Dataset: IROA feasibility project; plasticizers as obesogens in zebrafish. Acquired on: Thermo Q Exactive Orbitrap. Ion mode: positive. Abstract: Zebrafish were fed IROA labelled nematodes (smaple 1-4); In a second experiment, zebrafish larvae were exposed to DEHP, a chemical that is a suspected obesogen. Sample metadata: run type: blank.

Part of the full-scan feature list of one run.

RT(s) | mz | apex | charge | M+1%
36 | 81.014 | 5.7e4 | - | -
36 | 82.023 | 4.6e4 | - | -
36 | 127.489 | 3.4e4 | - | -
36 | 214.916 | 3.0e4 | - | -
36 | 182.902 | 2.8e4 | - | -
36 | 118.484 | 2.3e4 | - | -
36 | 98.014 | 2.3e4 | - | -
36 | 210.950 | 1.9e4 | - | -
36 | 117.484 | 1.8e4 | - | -
36 | 80.993 | 1.7e4 | - | -
36 | 91.529 | 1.6e4 | - | -
36 | 118.984 | 1.2e5 | - | -
36 | 169.976 | 5.9e4 | - | -
36 | 211.002 | 5.7e4 | - | -
36 | 139.497 | 5.1e4 | - | -
36 | 232.928 | 3.0e4 | - | -
36 | 126.489 | 1.9e4 | - | -
36 | 83.517 | 1.6e4 | - | -
36 | 114.497 | 1.6e4 | - | -
36 | 109.979 | 3.6e4 | - | -
36 | 116.481 | 2.2e4 | - | -
37 | 136.994 | 2.4e4 | - | -
37 | 157.993 | 2.0e4 | - | -
37 | 125.965 | 1.9e4 | - | -
38 | 147.030 | 1.7e4 | - | -
38 | 133.097 | 2.9e4 | - | -
38 | 124.015 | 3.2e4 | - | -
39 | 120.966 | 7.5e4 | - | -
39 | 124.037 | 4.9e4 | - | -
39 | 96.042 | 2.7e4 | - | -
39 | 193.131 | 2.5e4 | - | -
39 | 211.984 | 1.9e4 | - | -
39 | 413.265 | 1.6e4 | - | -
39 | 170.957 | 1.0e5 | - | -
39 | 288.921 | 9.0e4 | 1 | 12
39 | 142.948 | 5.6e4 | - | -
39 | 242.925 | 5.0e4 | - | -
39 | 80.948 | 4.4e4 | - | -
39 | 134.966 | 4.2e4 | - | -
39 | 294.939 | 3.7e4 | - | -
39 | 362.925 | 3.1e4 | - | -
39 | 216.922 | 3.1e4 | - | -
39 | 356.909 | 3.1e4 | - | -
39 | 236.907 | 3.0e4 | - | -
39 | 164.930 | 2.8e4 | - | -
39 | 304.893 | 2.5e4 | - | -
39 | 430.912 | 2.1e4 | - | -
39 | 168.919 | 1.8e4 | - | -
39 | 174.938 | 1.7e4 | - | -
39 | 106.950 | 3.6e4 | - | -
39 | 156.948 | 2.9e4 | - | -
39 | 193.974 | 2.2e4 | - | -
39 | 142.958 | 1.7e4 | - | -
41 | 120.029 | 1.7e4 | - | -
41 | 106.050 | 5.2e4 | - | -
41 | 207.985 | 1.6e4 | - | -
41 | 217.959 | 7.5e4 | - | -
41 | 199.997 | 4.3e4 | - | -
41 | 198.001 | 3.7e4 | - | -
41 | 174.983 | 2.7e4 | - | -
41 | 103.061 | 2.1e4 | - | -
41 | 184.969 | 1.8e4 | - | -
42 | 74.060 | 1.2e5 | - | -
42 | 174.972 | 9.3e4 | - | -
42 | 197.988 | 6.3e4 | - | -
42 | 176.980 | 4.6e4 | - | -
42 | 236.938 | 4.2e4 | - | -
42 | 194.944 | 3.3e4 | - | -
42 | 254.949 | 2.8e4 | - | -
42 | 208.943 | 2.2e4 | - | -
42 | 89.025 | 1.9e4 | - | -
43 | 120.065 | 2.1e4 | - | -
45 | 120.077 | 9.2e4 | - | -
45 | 85.051 | 2.0e4 | - | -
45 | 142.977 | 1.8e4 | - | -
45 | 88.076 | 1.2e5 | - | -
45 | 151.983 | 1.8e4 | - | -
46 | 104.528 | 5.6e4 | - | -
46 | 93.055 | 1.9e4 | - | -
46 | 192.979 | 1.7e4 | - | -
47 | 115.036 | 8.8e4 | - | -
47 | 177.007 | 4.2e4 | - | -
47 | 95.523 | 4.0e4 | - | -
47 | 164.128 | 2.9e4 | - | -
49 | 103.061 | 1.9e4 | - | -
52 | 158.972 | 1.7e4 | - | -
53 | 113.034 | 3.1e4 | - | -
53 | 90.976 | 9.9e4 | - | -
55 | 99.526 | 2.9e4 | - | -
56 | 155.054 | 3.6e4 | - | -
57 | 127.072 | 3.9e4 | - | -
58 | 140.043 | 2.4e4 | - | -
58 | 103.061 | 2.1e4 | - | -
62 | 125.965 | 2.0e4 | - | -
62 | 94.023 | 1.6e4 | - | -
64 | 103.061 | 1.7e4 | - | -
65 | 80.050 | 1.6e4 | - | -
65 | 70.514 | 2.3e4 | - | -
66 | 106.539 | 3.5e4 | - | -
66 | 104.523 | 1.9e4 | - | -
69 | 82.537 | 1.3e5 | - | -
69 | 79.520 | 8.2e4 | - | -
70 | 213.978 | 2.1e4 | - | -
70 | 103.061 | 1.9e4 | - | -
71 | 142.959 | 2.4e4 | - | -
72 | 115.028 | 2.1e4 | - | -
72 | 70.514 | 2.1e4 | - | -
72 | 103.520 | 1.7e4 | - | -
73 | 88.076 | 1.0e5 | - | -
74 | 170.973 | 3.0e4 | - | -
75 | 100.529 | 4.1e4 | - | -
75 | 94.045 | 1.9e4 | - | -
76 | 99.513 | 2.8e4 | - | -
76 | 90.550 | 3.4e4 | - | -
76 | 90.504 | 3.8e4 | - | -
76 | 104.030 | 1.8e4 | - | -
78 | 82.022 | 3.1e4 | - | -
78 | 99.506 | 2.7e4 | - | -
78 | 88.076 | 1.1e5 | - | -
78 | 103.061 | 1.9e4 | - | -
80 | 76.039 | 4.6e4 | - | -
82 | 91.528 | 1.8e4 | - | -
82 | 99.557 | 2.7e4 | - | -
86 | 124.097 | 2.4e4 | - | -
86 | 107.070 | 2.9e4 | - | -
88 | 97.534 | 4.1e4 | - | -
88 | 103.061 | 2.0e4 | - | -
89 | 125.965 | 2.0e4 | - | -
90 | 82.537 | 1.2e5 | - | -
90 | 81.014 | 6.4e4 | - | -
90 | 103.061 | 1.9e4 | - | -
95 | 79.520 | 8.4e4 | - | -
97 | 90.976 | 1.0e5 | - | -
97 | 82.022 | 2.7e4 | - | -
98 | 88.525 | 1.1e5 | - | -
98 | 142.959 | 2.4e4 | - | -
99 | 82.537 | 1.1e5 | - | -
101 | 104.523 | 2.3e4 | - | -
101 | 90.548 | 3.8e4 | - | -
101 | 125.965 | 1.6e4 | - | -
102 | 90.976 | 1.0e5 | - | -
102 | 97.534 | 4.3e4 | - | -
102 | 89.071 | 4.0e4 | - | -
105 | 79.520 | 7.9e4 | - | -
105 | 130.050 | 5.1e4 | - | -
105 | 102.535 | 4.6e4 | - | -
106 | 70.514 | 2.7e4 | - | -
106 | 88.076 | 9.8e4 | 1 | 7
107 | 103.061 | 1.9e4 | - | -
110 | 125.965 | 1.9e4 | - | -
112 | 82.022 | 2.6e4 | - | -
113 | 103.061 | 1.7e4 | - | -
115 | 125.965 | 1.8e4 | - | -
117 | 95.031 | 1.9e4 | - | -
118 | 142.959 | 2.0e4 | - | -
119 | 103.061 | 2.2e4 | - | -
120 | 82.022 | 2.3e4 | - | -
120 | 90.976 | 1.0e5 | - | -
120 | 105.531 | 1.8e4 | - | -
121 | 82.537 | 8.4e4 | - | -
121 | 117.052 | 2.6e4 | - | -
121 | 88.076 | 9.9e4 | - | -
121 | 104.519 | 3.3e4 | - | -
122 | 93.037 | 4.8e4 | - | -
123 | 75.026 | 5.9e4 | - | -
123 | 112.039 | 1.8e4 | - | -
125 | 82.022 | 2.5e4 | - | -
127 | 125.965 | 2.0e4 | - | -
130 | 125.965 | 1.8e4 | - | -
130 | 103.061 | 2.1e4 | - | -
130 | 88.076 | 9.9e4 | - | -
131 | 172.951 | 1.7e4 | - | -
134 | 125.965 | 2.1e4 | - | -
135 | 90.976 | 9.3e4 | - | -
135 | 103.061 | 2.1e4 | - | -
136 | 84.081 | 6.5e4 | - | -
136 | 82.022 | 2.2e4 | - | -
138 | 88.076 | 1.1e5 | - | -
139 | 125.978 | 1.7e4 | - | -
140 | 104.523 | 1.7e4 | - | -
140 | 79.516 | 1.6e4 | - | -
141 | 125.965 | 1.9e4 | - | -
143 | 90.976 | 9.6e4 | - | -
144 | 82.022 | 2.4e4 | - | -
145 | 142.959 | 2.3e4 | - | -
147 | 89.034 | 1.4e5 | - | -
147 | 94.521 | 2.4e4 | - | -
148 | 90.548 | 3.5e4 | - | -
149 | 94.023 | 1.7e4 | - | -
150 | 142.959 | 1.9e4 | - | -
151 | 103.061 | 2.2e4 | - | -
151 | 79.520 | 9.3e4 | - | -
152 | 70.514 | 2.4e4 | - | -
156 | 70.514 | 2.5e4 | - | -
159 | 125.978 | 1.7e4 | - | -
159 | 93.015 | 3.4e4 | - | -
159 | 104.523 | 3.3e4 | - | -
161 | 142.959 | 2.2e4 | - | -
163 | 121.037 | 1.8e4 | - | -
163 | 88.076 | 8.9e4 | - | -
166 | 90.976 | 9.7e4 | - | -
166 | 125.032 | 3.0e4 | - | -
166 | 125.965 | 1.8e4 | - | -
167 | 122.924 | 2.8e4 | - | -
167 | 179.493 | 1.7e4 | - | -
169 | 95.031 | 1.9e4 | - | -
170 | 97.534 | 4.1e4 | - | -
171 | 99.526 | 2.6e4 | - | -
173 | 139.050 | 2.5e4 | - | -
174 | 125.965 | 1.8e4 | - | -
174 | 103.061 | 2.1e4 | - | -
175 | 70.514 | 2.3e4 | - | -
175 | 125.978 | 1.8e4 | - | -
176 | 90.976 | 9.5e4 | - | -
177 | 81.014 | 5.6e4 | - | -
179 | 128.006 | 2.2e4 | - | -
180 | 125.965 | 1.8e4 | - | -
181 | 70.514 | 1.9e4 | - | -
183 | 82.022 | 2.7e4 | - | -
184 | 125.965 | 2.1e4 | - | -
186 | 146.029 | 5.7e4 | - | -
189 | 103.061 | 1.9e4 | - | -
189 | 70.514 | 2.4e4 | - | -
190 | 215.981 | 2.4e4 | - | -
191 | 88.076 | 1.0e5 | - | -
192 | 125.965 | 1.8e4 | - | -
195 | 82.022 | 1.9e4 | - | -
195 | 160.964 | 1.7e4 | - | -
195 | 102.535 | 3.4e4 | - | -
197 | 88.076 | 9.4e4 | - | -
200 | 82.022 | 1.8e4 | - | -
201 | 103.061 | 2.1e4 | - | -
202 | 90.976 | 1.0e5 | - | -
205 | 89.021 | 2.2e4 | - | -
206 | 147.989 | 4.2e4 | - | -
206 | 70.514 | 2.5e4 | - | -
206 | 125.965 | 2.1e4 | - | -
209 | 103.061 | 2.1e4 | - | -
209 | 98.955 | 2.4e4 | - | -
210 | 142.989 | 2.9e4 | - | -
212 | 142.959 | 2.0e4 | - | -
212 | 125.978 | 1.7e4 | - | -
212 | 79.516 | 1.7e4 | - | -
215 | 79.520 | 8.1e4 | - | -
217 | 82.022 | 2.4e4 | - | -
218 | 89.025 | 1.6e4 | - | -
218 | 176.980 | 2.2e4 | - | -
219 | 70.514 | 2.2e4 | - | -
220 | 82.022 | 2.2e4 | - | -
220 | 94.521 | 2.0e4 | - | -
220 | 142.959 | 2.5e4 | - | -
221 | 105.531 | 1.9e4 | - | -
221 | 125.965 | 1.9e4 | - | -
221 | 70.514 | 2.3e4 | - | -
222 | 178.950 | 1.9e4 | - | -
222 | 144.992 | 8.9e4 | - | -
225 | 125.978 | 1.7e4 | - | -
226 | 104.523 | 1.8e4 | - | -
226 | 93.015 | 1.7e4 | - | -
226 | 70.514 | 2.5e4 | - | -
228 | 82.022 | 2.2e4 | - | -
232 | 125.965 | 1.8e4 | - | -
233 | 79.520 | 8.3e4 | - | -
233 | 102.535 | 3.1e4 | - | -
234 | 140.486 | 1.8e4 | - | -
236 | 103.061 | 2.0e4 | - | -
237 | 90.976 | 9.7e4 | - | -
238 | 85.028 | 2.0e4 | - | -
241 | 88.076 | 9.3e4 | 1 | 4
243 | 125.965 | 1.8e4 | - | -
244 | 160.973 | 4.7e4 | - | -
244 | 97.534 | 2.0e4 | - | -
245 | 129.019 | 5.8e4 | - | -
245 | 117.966 | 1.7e4 | - | -
246 | 130.017 | 6.7e4 | - | -
246 | 142.959 | 2.3e4 | - | -
246 | 103.061 | 2.1e4 | - | -
247 | 89.025 | 1.8e4 | - | -
247 | 125.965 | 2.2e4 | - | -
249 | 102.535 | 3.1e4 | - | -
249 | 82.022 | 2.1e4 | - | -
250 | 102.535 | 2.6e4 | - | -
252 | 90.519 | 1.8e4 | - | -
252 | 125.978 | 1.7e4 | - | -
252 | 90.504 | 3.2e4 | - | -
252 | 125.965 | 1.9e4 | - | -
253 | 173.078 | 3.6e4 | - | -
253 | 102.535 | 2.9e4 | - | -
253 | 82.022 | 2.2e4 | - | -
253 | 174.984 | 1.7e4 | - | -
257 | 100.529 | 4.1e4 | - | -
257 | 135.945 | 2.7e4 | - | -
257 | 125.978 | 1.8e4 | - | -
257 | 82.022 | 2.6e4 | - | -
258 | 125.965 | 2.1e4 | - | -
259 | 70.514 | 1.7e4 | - | -
259 | 92.010 | 3.9e4 | - | -
260 | 103.061 | 2.1e4 | - | -
260 | 70.514 | 2.5e4 | - | -
265 | 88.076 | 8.8e4 | - | -
266 | 141.978 | 1.1e5 | - | -
266 | 125.965 | 1.8e4 | - | -
267 | 70.514 | 2.0e4 | - | -
268 | 103.061 | 2.1e4 | - | -
268 | 90.504 | 2.5e4 | - | -
270 | 70.514 | 2.0e4 | - | -
270 | 172.951 | 2.2e4 | - | -
270 | 157.084 | 1.7e4 | - | -
271 | 79.520 | 9.7e4 | - | -
271 | 104.523 | 5.6e4 | - | -
271 | 102.535 | 4.4e4 | - | -
271 | 93.015 | 4.4e4 | - | -
271 | 82.022 | 2.8e4 | - | -
272 | 90.976 | 9.3e4 | - | -
275 | 102.535 | 3.0e4 | - | -
278 | 97.008 | 4.5e4 | - | -
278 | 126.998 | 5.2e4 | - | -
279 | 70.514 | 2.5e4 | - | -
279 | 94.023 | 1.6e4 | - | -
279 | 89.021 | 2.4e4 | - | -
280 | 140.982 | 7.3e4 | - | -
280 | 90.550 | 2.7e4 | - | -
280 | 106.963 | 2.1e4 | - | -
280 | 125.965 | 1.8e4 | - | -
281 | 90.976 | 9.2e4 | - | -
283 | 187.986 | 1.0e5 | - | -
283 | 102.535 | 2.8e4 | - | -
283 | 116.027 | 2.4e4 | - | -
283 | 194.943 | 2.4e4 | - | -
283 | 125.002 | 5.9e4 | - | -
283 | 90.548 | 3.5e4 | - | -
283 | 103.061 | 2.3e4 | - | -
283 | 106.992 | 5.5e4 | - | -
285 | 102.535 | 2.7e4 | - | -
286 | 218.958 | 1.7e4 | - | -
286 | 90.976 | 9.4e4 | - | -
286 | 82.022 | 2.3e4 | - | -
286 | 90.504 | 3.0e4 | - | -
287 | 88.076 | 9.3e4 | - | -
287 | 102.518 | 4.6e4 | - | -
287 | 142.959 | 2.1e4 | - | -
287 | 79.520 | 8.3e4 | - | -
288 | 82.022 | 2.1e4 | - | -
289 | 82.022 | 2.0e4 | - | -
289 | 70.514 | 2.6e4 | - | -
291 | 138.986 | 9.8e4 | - | -
291 | 99.557 | 2.6e4 | - | -
291 | 132.998 | 2.0e4 | - | -
291 | 125.965 | 1.8e4 | - | -
292 | 102.535 | 3.1e4 | - | -
293 | 142.959 | 2.1e4 | - | -
293 | 70.514 | 2.1e4 | - | -
293 | 90.504 | 2.9e4 | - | -
295 | 78.997 | 1.7e4 | - | -
295 | 81.014 | 5.1e4 | - | -
295 | 104.523 | 4.0e4 | - | -
295 | 102.535 | 3.3e4 | - | -
295 | 93.016 | 2.8e4 | - | -
295 | 102.021 | 2.7e4 | - | -
296 | 86.993 | 2.9e4 | - | -
296 | 146.960 | 2.5e4 | - | -
297 | 113.023 | 2.6e4 | - | -
298 | 102.021 | 2.6e4 | - | -
298 | 93.015 | 2.2e4 | - | -
298 | 79.516 | 1.9e4 | - | -
298 | 102.535 | 3.0e4 | - | -
298 | 88.953 | 2.5e4 | - | -
298 | 142.959 | 2.3e4 | - | -
299 | 154.941 | 4.4e4 | - | -
299 | 143.054 | 4.1e4 | - | -
299 | 167.977 | 9.8e4 | - | -
299 | 151.994 | 3.5e4 | - | -
299 | 145.000 | 5.0e4 | - | -
300 | 136.931 | 2.6e4 | - | -
302 | 144.961 | 2.7e4 | - | -
302 | 121.072 | 1.2e5 | - | -
303 | 158.972 | 2.7e4 | - | -
303 | 104.519 | 2.2e4 | - | -
305 | 127.982 | 2.2e4 | - | -
306 | 200.947 | 2.3e4 | - | -
307 | 102.535 | 3.0e4 | - | -
307 | 134.986 | 3.6e4 | - | -
307 | 70.514 | 2.4e4 | - | -
309 | 88.076 | 8.3e4 | - | -
309 | 90.548 | 3.1e4 | - | -
309 | 142.959 | 2.2e4 | - | -
309 | 105.003 | 6.0e4 | - | -
309 | 250.938 | 1.7e4 | - | -
312 | 205.997 | 2.6e4 | - | -
313 | 90.976 | 9.5e4 | - | -
313 | 118.963 | 1.8e4 | - | -
314 | 140.486 | 1.6e4 | - | -
314 | 82.022 | 2.1e4 | - | -
314 | 156.014 | 2.0e4 | - | -
315 | 142.959 | 2.3e4 | - | -
315 | 115.970 | 1.9e4 | - | -
315 | 185.989 | 1.6e4 | - | -
315 | 90.504 | 2.6e4 | - | -
316 | 125.978 | 1.7e4 | - | -
317 | 70.514 | 2.1e4 | - | -
